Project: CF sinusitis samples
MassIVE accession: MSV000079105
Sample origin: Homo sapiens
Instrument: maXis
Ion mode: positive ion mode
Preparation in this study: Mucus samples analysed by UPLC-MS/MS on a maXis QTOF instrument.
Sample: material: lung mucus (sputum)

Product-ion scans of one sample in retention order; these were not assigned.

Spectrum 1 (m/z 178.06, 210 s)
mz        Abundance
174.48    0.406
161.00    0.413
158.97    1.000
156.01    0.316
155.98    0.374
154.98    0.387
152.96    0.432
144.97    0.406
140.96    0.897
139.95    0.342
135.96    0.458
134.94    0.432
133.98    0.387
132.00    0.619
131.98    0.368
127.96    0.323
126.44    0.381
124.99    0.400
122.97    0.368
122.95    0.813
116.93    0.323
115.98    0.348
107.98    0.452
105.03    0.406
101.95    0.749
100.99    0.368
99.00     0.342
97.99     0.413

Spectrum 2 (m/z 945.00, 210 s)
mz        Abundance
945.00    0.819
942.28    0.699
941.43    0.506
934.46    0.590
896.96    0.590
880.56    0.675
863.56    1.000
851.39    0.832
760.68    0.578
756.59    0.807
743.36    0.566
742.33    0.687
741.31    0.482
726.74    0.578
706.39    0.470
704.37    0.578
699.37    0.458
575.33    0.626
504.27    0.650
503.26    0.639
403.20    0.650
375.22    0.639
265.12    0.482
235.05    0.506
204.08    0.663
189.08    0.687
157.09    0.723
138.06    0.530

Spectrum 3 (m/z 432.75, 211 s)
mz        Abundance
413.14    0.332
386.16    0.346
384.67    0.341
374.88    0.423
372.88    0.370
365.62    0.332
361.51    0.327
332.78    0.322
330.93    0.486
323.02    0.433
314.21    0.389
312.91    0.356
294.90    0.510
290.19    0.322
272.12    0.769
269.91    0.389
269.60    0.341
269.06    0.418
260.09    0.438
242.19    0.577
231.15    0.336
203.06    0.452
185.63    0.317
175.07    0.476
157.06    0.495
130.11    0.414
129.10    1.000
109.08    0.327

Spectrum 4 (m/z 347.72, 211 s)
mz        Abundance
346.18    0.352
337.87    0.384
330.94    0.365
329.89    0.792
322.89    0.403
320.88    0.358
320.15    0.352
319.12    0.340
317.50    0.403
306.60    0.340
292.43    0.371
290.90    0.384
284.06    0.390
281.89    0.352
280.94    0.459
265.47    0.403
264.91    0.346
264.07    0.415
261.98    0.409
255.03    0.428
251.15    1.000
239.93    0.434
233.14    0.440
209.11    0.428
205.93    0.365
200.18    0.358
151.10    0.403
132.10    0.327

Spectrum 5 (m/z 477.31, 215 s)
mz        Abundance
475.69    0.380
449.71    0.442
433.84    0.485
413.25    0.386
406.36    0.472
400.04    0.436
399.20    0.417
392.00    0.368
388.80    0.411
388.63    0.368
382.86    0.442
380.37    0.479
377.00    0.485
373.84    0.393
361.41    0.399
353.55    0.386
329.83    0.423
277.13    0.693
240.14    0.552
239.63    0.454
227.18    0.938
199.18    1.000
177.11    0.362
173.10    0.362
170.06    0.632
139.12    0.362
138.06    0.368
129.10    0.736

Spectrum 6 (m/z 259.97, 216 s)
mz        Abundance
255.95    0.220
254.96    0.345
252.94    0.466
236.95    1.000
234.94    0.386
229.92    0.242
225.08    0.220
223.95    0.220
218.94    0.833
200.93    0.841
198.92    0.280
195.41    0.288
194.91    0.258
192.91    0.258
182.50    0.227
175.96    0.235
164.93    0.250
155.93    0.231
143.48    0.220
142.96    0.269
140.56    0.280
136.95    0.254
133.98    0.246
124.98    0.235
116.93    0.239
116.00    0.216
97.96     0.231
88.95     0.250

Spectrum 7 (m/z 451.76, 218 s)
mz        Abundance
445.16    0.324
422.23    0.343
418.17    0.314
406.91    0.314
396.40    0.376
388.89    0.319
382.38    0.352
380.15    0.324
369.22    0.300
366.03    0.305
358.94    0.376
353.79    0.390
352.69    0.305
351.70    0.362
342.69    0.310
327.89    0.310
317.80    0.314
315.23    0.362
307.60    0.310
294.17    0.414
256.63    0.357
254.16    0.310
235.65    0.519
228.14    0.305
199.07    0.286
173.13    1.000
120.08    0.481
118.09    0.329

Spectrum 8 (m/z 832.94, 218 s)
mz        Abundance
833.20    0.163
831.40    0.223
808.25    0.186
755.07    0.252
749.83    0.226
724.81    0.286
715.16    0.166
706.11    0.193
700.18    0.179
692.77    0.213
689.37    0.166
675.74    0.193
639.22    0.213
616.34    0.226
603.08    0.216
587.24    0.226
556.79    0.159
472.25    0.166
472.15    0.173
375.26    0.193
328.23    0.316
230.16    0.193
229.16    1.000
229.10    0.243
204.08    0.179
170.07    0.189
168.07    0.169
167.04    0.246

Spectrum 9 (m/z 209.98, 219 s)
mz        Abundance
204.90    0.219
194.91    0.431
186.96    0.261
176.98    0.488
174.98    0.219
170.96    0.420
164.47    0.216
160.98    0.219
158.97    0.731
157.98    0.223
154.95    0.208
150.95    0.357
145.95    0.286
142.99    0.438
142.94    0.240
140.96    0.625
134.94    0.226
133.98    0.467
130.93    0.293
125.94    0.392
124.97    0.488
122.95    1.000
115.97    0.382
112.96    0.216
106.96    0.286
98.46     0.240
97.96     0.491
88.95     0.410

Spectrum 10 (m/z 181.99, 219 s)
mz        Abundance
178.98    0.228
177.98    0.304
176.98    0.462
176.90    0.625
172.48    0.333
169.89    0.304
163.97    0.404
158.97    0.795
152.95    0.205
150.95    0.363
142.99    0.468
141.05    0.211
140.96    0.971
138.96    0.339
136.95    0.310
134.94    0.392
133.98    1.000
128.96    0.234
124.98    0.374
122.95    0.380
116.93    0.386
115.97    0.310
115.88    0.275
114.05    0.398
106.96    0.696
101.95    0.404
98.96     0.228
97.96     0.620

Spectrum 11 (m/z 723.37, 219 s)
mz        Abundance
723.00    0.314
717.69    0.290
712.36    0.280
711.39    0.314
704.34    0.285
695.88    0.280
652.27    0.304
647.01    0.266
644.33    0.324
629.34    0.285
620.22    0.300
609.15    0.309
586.78    0.285
559.30    0.314
504.81    0.391
495.74    0.280
474.28    0.275
472.25    0.314
389.17    0.285
377.17    0.275
352.17    0.266
314.62    0.285
292.13    0.280
272.17    0.449
227.09    0.309
213.16    1.000
185.17    0.464
127.93    0.425

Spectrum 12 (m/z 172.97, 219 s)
mz        Abundance
173.00    0.261
156.96    0.750
152.95    0.560
150.02    0.364
144.98    0.250
144.96    0.304
143.03    0.326
142.98    0.473
138.95    0.745
135.93    0.266
135.53    0.413
134.98    0.359
134.94    0.582
133.98    0.712
133.93    0.424
133.01    0.315
132.00    0.696
124.97    0.391
118.99    0.402
118.94    0.255
117.94    0.283
116.96    0.255
116.93    0.359
111.02    0.332
109.96    0.315
109.00    0.228
106.96    0.315
97.96     1.000

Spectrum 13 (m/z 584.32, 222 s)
mz        Abundance
576.62    0.405
574.32    0.468
566.84    0.639
545.28    0.456
524.82    0.437
517.18    0.411
514.20    0.449
510.91    0.392
501.78    0.405
489.84    0.405
479.29    0.411
476.82    0.405
463.75    0.380
453.28    0.456
393.21    0.392
379.21    0.380
343.71    0.411
325.19    0.380
270.15    0.475
235.11    0.392
207.10    1.000
175.07    0.538
173.09    0.380
171.15    0.405
171.08    0.626
169.14    0.513
159.09    0.386
127.09    0.405

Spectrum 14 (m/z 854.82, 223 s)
mz        Abundance
854.81    0.585
853.13    0.392
853.09    0.585
852.86    1.000
852.48    0.339
852.39    0.400
851.82    0.300
842.08    0.569
806.26    0.400
803.86    0.431
786.89    0.392
760.68    0.315
741.40    0.339
727.23    0.331
672.78    0.423
662.75    0.400
644.02    0.392
625.54    0.300
624.29    0.362
606.31    0.315
586.79    0.577
575.34    0.346
244.13    0.454
229.15    0.846
221.12    0.400
204.08    0.315
126.06    0.515
100.30    0.308

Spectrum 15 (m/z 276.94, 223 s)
mz        Abundance
266.95    0.320
252.95    0.389
242.94    0.332
237.95    0.337
236.95    0.583
235.89    0.349
234.95    1.000
230.94    0.423
229.92    0.434
221.93    0.646
216.94    0.343
212.95    0.428
212.93    0.389
210.11    0.320
207.92    0.332
200.95    0.320
198.94    0.531
197.01    0.360
183.91    0.520
172.02    0.446
162.94    0.320
159.01    0.360
153.95    0.343
144.93    0.371
140.92    0.377
120.09    0.337
116.01    0.320
101.95    0.360

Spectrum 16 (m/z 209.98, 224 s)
mz        Abundance
194.96    0.225
186.97    0.229
183.15    0.220
176.98    1.000
174.99    0.300
169.96    0.273
158.97    0.705
156.98    0.432
154.96    0.256
152.95    0.370
151.97    0.282
150.95    0.445
143.49    0.313
142.99    0.322
140.99    0.251
140.96    0.815
138.96    0.542
138.13    0.361
137.45    0.273
133.98    0.520
124.97    0.344
122.95    0.383
116.47    0.326
115.97    0.683
106.96    0.317
97.96     0.225
89.45     0.260
88.95     0.339

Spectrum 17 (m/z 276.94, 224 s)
mz        Abundance
259.97    0.556
252.93    0.422
247.93    0.422
245.43    0.437
243.92    0.407
237.96    0.459
236.95    0.400
233.94    0.422
231.96    0.489
231.94    0.430
213.42    0.474
212.94    0.444
210.96    0.467
199.42    0.407
199.13    0.430
198.93    0.911
197.88    0.459
195.59    0.422
193.41    0.481
177.90    0.444
168.93    0.659
162.94    0.741
161.05    0.496
161.03    0.452
152.95    0.504
134.94    1.000
116.93    0.422
101.95    0.778

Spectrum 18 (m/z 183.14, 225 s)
mz        Abundance
176.98    0.234
175.97    0.292
174.98    0.263
160.94    0.239
158.98    0.282
158.96    0.445
156.98    0.297
152.96    0.249
148.96    0.268
145.95    0.316
143.49    0.273
142.98    0.713
140.96    0.282
138.96    0.302
134.98    0.306
134.95    0.311
134.48    0.325
133.98    1.000
124.98    0.751
122.95    0.249
117.93    0.239
116.97    0.278
116.93    0.569
115.97    0.325
106.97    0.282
101.95    0.861
97.99     0.225
91.05     0.234

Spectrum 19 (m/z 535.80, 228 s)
mz        Abundance
532.35    0.532
518.97    0.561
506.17    0.532
504.23    0.446
502.27    0.475
500.90    0.468
469.83    0.425
463.32    0.511
437.26    0.460
436.80    0.439
431.16    0.561
427.18    0.532
426.89    0.432
408.26    0.540
396.74    0.425
386.22    0.532
377.22    0.532
360.89    0.446
357.04    0.532
319.14    0.698
277.12    0.489
246.19    0.425
199.07    0.460
193.08    0.446
173.13    0.784
136.08    0.619
120.08    1.000
116.07    0.475

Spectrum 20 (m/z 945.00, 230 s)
mz        Abundance
945.03    0.645
944.99    0.430
943.38    0.506
928.26    1.000
911.82    0.582
902.86    0.481
901.39    0.443
893.61    0.544
849.38    0.772
790.62    0.557
755.15    0.645
746.87    0.696
742.72    0.557
728.67    0.645
727.63    0.899
712.24    0.481
697.28    0.519
663.38    0.684
623.26    0.570
489.29    0.418
435.90    0.721
316.10    0.620
283.14    0.468
279.14    0.671
223.16    0.519
151.05    0.772
147.07    0.684
105.06    0.684

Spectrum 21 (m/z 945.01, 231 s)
mz        Abundance
945.20    0.662
945.00    0.649
943.14    0.675
939.14    0.766
826.66    0.519
818.63    0.623
812.18    0.610
807.66    0.883
786.19    0.597
754.67    0.805
723.20    0.623
712.37    0.506
666.68    0.649
654.76    0.610
613.32    0.883
579.20    0.688
547.28    0.805
518.94    0.688
500.29    0.532
423.34    0.753
401.22    0.922
389.19    0.727
276.93    0.610
231.17    0.792
181.10    0.571
163.06    0.753
138.06    1.000
129.10    0.636

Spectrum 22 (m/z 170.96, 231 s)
mz        Abundance
163.96    0.271
154.96    0.162
152.96    0.300
151.48    0.296
143.49    0.321
142.99    0.283
136.94    0.225
134.94    1.000
133.98    0.387
132.00    0.229
125.19    0.067
116.93    0.217
116.46    0.075
111.04    0.283
106.96    0.296
97.96     0.204
88.95     0.229

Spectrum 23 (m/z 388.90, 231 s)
mz        Abundance
389.28    0.476
385.35    0.468
384.16    0.556
368.88    0.492
350.93    0.508
350.87    0.929
340.38    0.468
330.93    0.770
330.89    1.000
324.13    0.524
319.93    0.524
317.22    0.532
310.87    0.714
309.90    0.524
300.90    0.500
300.87    0.508
281.19    0.571
274.90    0.524
269.90    0.484
264.12    0.500
235.40    0.492
215.95    0.563
196.98    0.508
136.07    0.524
130.06    0.508
121.97    0.556
103.06    0.484
95.09     0.460

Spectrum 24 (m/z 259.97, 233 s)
mz        Abundance
252.94    0.585
237.95    0.394
236.95    0.511
235.95    0.324
230.41    0.394
229.94    0.335
223.95    0.420
219.94    0.303
218.94    0.410
217.94    0.330
216.93    0.292
208.94    0.324
202.93    0.335
200.96    0.362
200.93    1.000
198.92    0.319
196.91    0.292
192.44    0.356
185.90    0.340
164.98    0.346
162.93    0.298
159.98    0.362
155.92    0.309
146.97    0.404
134.94    0.346
133.93    0.420
130.97    0.298
124.97    0.303

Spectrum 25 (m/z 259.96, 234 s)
mz        Abundance
256.97    0.172
254.95    0.248
252.95    0.213
250.86    0.162
247.92    0.175
237.96    0.170
236.95    1.000
234.94    0.428
228.57    0.164
226.42    0.178
221.93    0.191
218.94    0.415
215.01    0.186
213.43    0.181
200.93    0.795
196.97    0.156
196.40    0.194
192.95    0.189
188.92    0.170
182.98    0.175
176.98    0.272
152.93    0.172
147.96    0.194
138.87    0.208
133.98    0.208
125.00    0.172
124.97    0.175
101.95    0.280

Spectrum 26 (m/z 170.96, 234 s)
mz        Abundance
165.14    0.286
156.99    0.459
154.96    0.474
153.98    0.150
152.95    0.248
152.84    0.376
148.97    0.534
136.26    0.075
135.98    0.323
135.94    0.406
134.97    0.143
134.94    0.714
133.98    0.519
127.94    0.391
124.97    1.000
122.02    0.436
118.93    0.398
116.93    0.865
115.97    0.932
110.98    0.421
88.96     0.428

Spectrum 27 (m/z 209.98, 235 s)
mz        Abundance
198.93    0.172
194.91    0.190
186.97    0.147
186.42    0.142
176.98    0.217
172.97    0.174
163.96    0.190
162.99    0.150
158.97    0.322
154.96    0.198
153.45    0.147
152.95    0.147
151.96    0.147
149.06    0.150
142.98    0.480
140.96    0.333
138.96    0.150
134.94    0.139
134.48    0.241
133.98    1.000
125.94    0.169
124.97    0.255
122.95    0.437
116.93    0.158
116.47    0.164
115.97    0.193
106.96    0.290
98.99     0.139

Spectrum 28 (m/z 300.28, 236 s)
mz        Abundance
297.15    0.248
296.93    0.306
272.24    0.318
269.92    0.442
268.01    0.279
264.88    0.260
264.24    0.562
263.73    0.415
261.54    0.279
254.87    0.256
240.95    0.279
239.95    0.291
235.17    0.322
233.93    0.252
233.43    0.302
232.43    0.248
230.93    0.267
226.94    0.267
223.94    0.256
209.06    0.283
207.69    0.264
207.67    0.264
204.87    0.291
171.62    0.291
171.13    0.248
141.58    0.248
140.14    1.000
136.48    0.360

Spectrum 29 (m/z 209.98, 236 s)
mz        Abundance
205.93    0.227
195.00    0.256
192.96    0.264
186.97    0.240
180.98    0.231
176.99    0.529
163.96    0.318
161.95    0.260
160.98    0.231
158.97    0.624
156.98    0.500
142.99    0.302
140.96    0.632
138.97    0.438
134.94    0.397
133.98    1.000
127.94    0.335
124.98    0.281
122.95    0.417
120.95    0.215
115.97    0.215
114.95    0.310
106.96    0.488
104.96    0.252
98.97     0.223
98.45     0.215
97.96     0.236
88.95     0.277

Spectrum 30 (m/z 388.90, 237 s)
mz        Abundance
375.72    0.441
370.88    0.764
356.85    0.460
352.87    0.534
349.38    0.379
342.82    0.453
332.87    0.397
330.88    0.416
321.89    0.385
321.85    0.428
321.39    0.447
318.88    0.385
309.62    0.447
307.48    0.422
299.90    0.404
294.92    0.708
290.90    0.472
284.55    0.416
275.85    0.435
274.88    0.410
273.89    0.397
258.88    0.379
225.10    0.366
197.95    0.397
159.10    0.366
149.02    1.000
147.11    0.447
128.04    0.379
